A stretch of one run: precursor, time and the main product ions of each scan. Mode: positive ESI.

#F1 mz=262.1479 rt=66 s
69.0700 (48)
70.0733 (41)
84.0445 (48)
86.0965 (999)
87.0998 (794)
102.0550 (25)
130.0499 (25)
131.0536 (29)
148.0606 (179)
149.0645 (134)
262.1476 (280)

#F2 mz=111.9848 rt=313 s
56.0496 (30)
59.9304 (33)
70.0653 (44)
76.9952 (22)
84.0444 (26)
84.0808 (27)
88.0043 (43)
89.0017 (674)
97.0096 (43)
98.0074 (999)
100.0112 (72)
107.0126 (108)

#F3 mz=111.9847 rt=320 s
56.0498 (37)
58.9329 (22)
59.9304 (26)
67.9899 (28)
75.9352 (23)
76.9952 (21)
84.0809 (33)
88.0044 (58)
89.0016 (642)
97.0096 (58)
98.0073 (999)
100.0112 (74)
107.0127 (142)

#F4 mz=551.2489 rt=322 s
56.0005 (32)
66.9885 (35)
70.0654 (111)
104.8583 (39)
138.0520 (56)
305.0896 (71)
420.1507 (64)
438.1630 (149)
533.2330 (48)
551.2480 (999)

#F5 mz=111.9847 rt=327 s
56.0499 (27)
67.9899 (39)
68.0497 (27)
70.0655 (28)
75.9354 (23)
76.9951 (31)
84.0812 (21)
88.0044 (47)
89.0016 (767)
97.0097 (87)
98.0073 (999)
100.0112 (108)
107.0126 (132)

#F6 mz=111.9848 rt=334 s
56.0498 (31)
67.9900 (56)
70.0652 (36)
76.9951 (24)
79.9967 (23)
84.0444 (22)
88.0044 (65)
89.0016 (693)
97.0096 (77)
98.0074 (999)
100.0113 (85)
107.0126 (142)

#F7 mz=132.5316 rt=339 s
69.0701 (34)
70.0652 (22)
86.0965 (999)
87.0998 (92)
88.0043 (36)
89.0020 (376)
97.0098 (68)
98.0074 (623)
107.0128 (82)
117.9597 (86)
118.9676 (37)

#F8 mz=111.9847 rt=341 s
56.0497 (29)
58.9328 (24)
67.9900 (24)
70.0651 (21)
76.9950 (35)
84.0445 (20)
84.0807 (22)
88.0044 (50)
89.0017 (763)
97.0098 (87)
98.0073 (999)
100.0112 (71)
107.0127 (99)

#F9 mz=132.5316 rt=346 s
69.0701 (31)
70.0653 (23)
86.0965 (999)
87.0999 (90)
88.0043 (44)
89.0020 (395)
97.0097 (82)
98.0074 (657)
107.0127 (91)
117.9597 (110)
118.9676 (46)

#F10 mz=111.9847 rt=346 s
67.9900 (29)
71.0604 (22)
84.0809 (26)
88.0042 (44)
89.0017 (686)
97.0098 (115)
98.0074 (999)
100.0114 (88)
107.0127 (112)

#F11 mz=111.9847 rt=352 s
56.0498 (22)
58.9331 (22)
67.0546 (20)
67.9901 (32)
75.9354 (20)
76.9951 (38)
79.9963 (25)
84.0810 (21)
88.0043 (44)
89.0016 (649)
97.0097 (64)
98.0074 (999)
100.0112 (88)
107.0125 (126)

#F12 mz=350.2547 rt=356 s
56.0499 (96)
61.0902 (49)
71.0969 (54)
99.8635 (63)
105.0733 (741)
107.0522 (170)
109.0317 (124)
133.1044 (892)
135.0837 (160)
143.0892 (178)
171.1206 (562)
218.1572 (119)
350.2535 (999)

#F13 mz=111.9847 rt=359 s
59.9304 (31)
67.9900 (43)
70.0651 (29)
71.0603 (27)
75.9354 (37)
76.9952 (32)
88.0043 (50)
89.0016 (642)
97.0099 (75)
98.0073 (999)
100.0111 (101)
107.0125 (114)

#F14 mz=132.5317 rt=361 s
69.0700 (33)
70.0653 (27)
79.9966 (22)
86.0965 (999)
87.0998 (93)
88.0042 (44)
89.0020 (492)
97.0097 (99)
98.0074 (841)
107.0127 (105)
117.9597 (117)
118.9678 (51)

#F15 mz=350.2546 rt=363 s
56.0499 (88)
62.9904 (48)
77.0418 (104)
84.9609 (52)
105.0732 (831)
107.0525 (179)
109.0318 (86)
115.0940 (68)
133.1045 (999)
135.0841 (149)
143.0892 (182)
171.1199 (739)
218.1573 (217)
350.2538 (907)

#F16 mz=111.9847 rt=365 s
56.0499 (20)
59.9305 (36)
67.9902 (25)
70.0652 (28)
84.0442 (27)
88.0043 (40)
89.0015 (735)
93.9460 (25)
97.0095 (89)
98.0073 (999)
100.0110 (136)
107.0127 (124)

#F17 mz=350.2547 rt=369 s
56.0498 (80)
77.0418 (96)
93.0367 (56)
105.0732 (969)
107.0525 (187)
109.0319 (168)
123.0833 (39)
133.1046 (999)
135.0838 (160)
143.0887 (219)
171.1201 (729)
218.1576 (173)
350.2542 (990)

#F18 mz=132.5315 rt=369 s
69.0701 (31)
70.0653 (32)
86.0965 (999)
87.0998 (92)
88.0043 (54)
89.0020 (501)
97.0097 (91)
98.0074 (828)
107.0127 (111)
117.9597 (113)
118.9675 (57)

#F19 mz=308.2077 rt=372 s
56.0497 (128)
73.0470 (253)
91.0574 (589)
102.0731 (108)
105.0729 (412)
107.0525 (104)
107.0750 (61)
116.8386 (60)
129.0732 (999)
133.1044 (500)
135.0841 (93)
143.0891 (83)
171.1201 (439)
176.1104 (227)
192.9109 (74)
218.1571 (93)
284.8777 (79)
289.8182 (80)
308.2072 (903)

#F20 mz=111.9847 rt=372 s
56.0499 (38)
59.9305 (22)
67.9902 (28)
69.0701 (34)
71.0606 (27)
75.9354 (38)
84.0807 (29)
88.0043 (58)
89.0016 (636)
97.0098 (91)
98.0074 (999)
100.0112 (104)
107.0128 (165)

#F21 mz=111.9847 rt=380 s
56.0498 (32)
59.9303 (24)
67.9900 (23)
71.0605 (24)
75.9355 (42)
76.9951 (44)
84.0806 (26)
88.0045 (53)
89.0017 (706)
93.9459 (24)
97.0099 (65)
98.0073 (999)
100.0111 (109)
107.0125 (109)

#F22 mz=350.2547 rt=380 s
56.0498 (85)
62.9901 (27)
77.0418 (97)
87.0626 (26)
93.0370 (49)
95.0162 (54)
105.0732 (774)
107.0525 (129)
109.0318 (132)
112.9062 (23)
121.0678 (31)
123.0834 (37)
133.1045 (859)
135.0836 (132)
143.0891 (190)
144.1199 (23)
156.1201 (31)
171.1202 (761)
173.1359 (24)
215.8236 (24)
218.1575 (209)
294.7694 (25)
335.3191 (24)
350.2544 (999)

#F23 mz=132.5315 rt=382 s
69.0699 (37)
70.0653 (24)
79.9967 (23)
86.0965 (998)
87.0999 (101)
88.0043 (70)
89.0020 (581)
97.0097 (129)
98.0074 (999)
100.0117 (26)
101.0111 (27)
107.0127 (147)
115.9644 (25)
117.9597 (134)
118.9676 (64)

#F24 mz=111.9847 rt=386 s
56.0497 (23)
59.9304 (28)
70.0653 (33)
71.0604 (28)
76.9952 (33)
88.0044 (52)
89.0016 (751)
97.0096 (116)
98.0073 (999)
100.0111 (109)
107.0126 (135)

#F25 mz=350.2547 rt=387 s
56.0499 (105)
62.9900 (36)
77.0419 (110)
93.0366 (51)
95.0161 (25)
105.0732 (930)
107.0524 (150)
109.0317 (93)
115.0939 (33)
121.0680 (31)
123.0838 (35)
133.1044 (969)
135.0839 (170)
143.0889 (220)
144.1199 (32)
156.1205 (30)
165.8205 (20)
171.1201 (714)
197.8458 (24)
218.1569 (202)
350.2541 (999)

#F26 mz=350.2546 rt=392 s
56.0498 (82)
59.0314 (28)
62.9899 (27)
75.0262 (28)
77.0418 (76)
87.0625 (21)
91.0213 (20)
93.0368 (35)
105.0732 (809)
107.0526 (118)
109.0318 (147)
115.0942 (37)
123.0835 (27)
133.1045 (900)
135.0837 (148)
143.0890 (235)
144.1201 (33)
151.1145 (23)
156.1198 (19)
171.1202 (759)
218.1572 (220)
247.3002 (22)
306.2521 (19)
350.2541 (999)

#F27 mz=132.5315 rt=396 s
69.0701 (29)
70.0654 (22)
86.0965 (754)
87.0998 (68)
88.0044 (73)
89.0020 (529)
97.0097 (94)
98.0074 (999)
100.0117 (23)
101.0114 (33)
107.0127 (139)
115.9642 (29)
117.9597 (154)
118.9678 (61)

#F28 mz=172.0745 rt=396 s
60.0449 (27)
71.0492 (31)
71.9294 (108)
72.0449 (32)
72.9374 (56)
89.0712 (36)
89.9399 (182)
104.0498 (46)
107.9505 (225)
109.1014 (45)
125.9612 (294)
126.0912 (32)
130.9666 (185)
147.9045 (34)
148.9772 (999)
157.0634 (96)
166.9879 (44)

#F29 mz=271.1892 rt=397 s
133.0845 (47)
159.0684 (74)
172.0764 (53)
185.0795 (114)
186.0878 (92)
271.1887 (999)

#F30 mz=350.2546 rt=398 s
56.0499 (89)
62.9900 (23)
77.0419 (76)
87.0624 (26)
93.0368 (46)
95.0160 (32)
105.0732 (884)
107.0524 (137)
109.0315 (109)
115.0938 (28)
121.0675 (35)
123.0837 (22)
133.1045 (936)
135.0838 (196)
143.0887 (220)
144.1200 (21)
151.1144 (21)
171.1201 (839)
218.1572 (188)
350.2541 (999)

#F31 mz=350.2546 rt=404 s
56.0498 (95)
59.0314 (28)
62.9899 (21)
77.0417 (66)
87.0625 (28)
93.0366 (36)
95.0158 (24)
105.0732 (825)
107.0525 (125)
109.0317 (154)
115.0939 (36)
121.0681 (25)
123.0835 (34)
133.1045 (928)
135.0840 (154)
143.0888 (212)
144.1207 (23)
151.1152 (21)
171.1202 (746)
218.1574 (234)
350.2540 (999)

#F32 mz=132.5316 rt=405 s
69.0700 (26)
86.0965 (731)
87.0999 (62)
88.0043 (74)
89.0020 (611)
97.0097 (103)
98.0074 (999)
100.0106 (39)
101.0114 (23)
107.0127 (160)
115.9642 (23)
117.9597 (157)
118.9677 (76)

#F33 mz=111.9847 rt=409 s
56.0498 (29)
59.9305 (25)
67.0542 (25)
67.9900 (30)
71.0603 (31)
75.9357 (28)
76.9953 (29)
88.0044 (73)
89.0017 (811)
97.0095 (51)
98.0074 (999)
100.0111 (124)
107.0126 (123)

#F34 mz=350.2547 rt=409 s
56.0498 (95)
58.9359 (19)
62.9901 (24)
74.1093 (23)
77.0419 (80)
79.0214 (22)
87.0623 (32)
93.0367 (37)
95.0160 (22)
98.9520 (22)
105.0732 (885)
107.0524 (162)
109.0318 (142)
115.0942 (28)
121.0682 (32)
123.0838 (23)
133.1045 (928)
135.0838 (168)
143.0889 (176)
171.1201 (755)
218.1576 (212)
350.2540 (999)

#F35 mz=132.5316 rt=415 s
69.0700 (29)
86.0965 (647)
87.0997 (63)
88.0044 (64)
89.0020 (584)
97.0097 (116)
98.0074 (999)
100.0106 (25)
101.0111 (25)
107.0126 (153)
115.9643 (26)
117.9597 (163)
118.9675 (66)

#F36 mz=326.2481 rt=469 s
57.9351 (13)
115.9645 (46)
116.9717 (88)
133.9749 (23)
159.0681 (51)
172.0756 (47)
184.0757 (131)
185.0838 (102)
186.0922 (28)
210.8834 (36)
220.2058 (50)
228.8943 (41)
233.8994 (105)
238.8786 (42)
251.9111 (23)
256.8890 (48)
261.8945 (266)
279.9048 (112)
284.9115 (19)
287.9112 (14)
303.1805 (14)
326.2477 (999)

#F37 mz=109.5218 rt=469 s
72.9371 (24)
74.9976 (22)
77.9988 (40)
86.0064 (31)
87.0041 (999)
96.0094 (213)

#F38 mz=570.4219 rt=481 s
57.0702 (111)
71.0856 (64)
81.0699 (30)
85.1012 (32)
89.0595 (120)
95.0856 (39)
102.0914 (58)
103.0947 (26)
123.1170 (47)
133.0859 (31)
227.2004 (999)
313.3030 (24)
370.3596 (34)
553.3940 (112)

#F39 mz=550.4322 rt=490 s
56.0498 (101)
96.9953 (187)
104.0708 (106)
105.0730 (65)
105.0865 (61)
133.1036 (82)
190.9267 (62)
211.0819 (65)
303.3102 (64)
384.0540 (68)
392.1725 (63)
448.9503 (70)
473.0394 (64)
479.4184 (69)
550.4304 (999)

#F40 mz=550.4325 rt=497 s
56.0498 (89)
70.9969 (54)
96.9952 (133)
104.0705 (133)
119.0157 (82)
199.0457 (90)
211.0817 (86)
550.4320 (999)

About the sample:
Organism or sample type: Pseudomonas aeruginosa
Acquired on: Q Exactive
Sample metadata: extract: ethyl acetate then methanol; material: culture; strain: isolate VVP68; health: cystic fibrosis clinical isolate; medium: Lysogeny Broth (LB)
Title: P aeruginosa specialized metabolome
Keywords: cystic fibrosis, pseudomonas
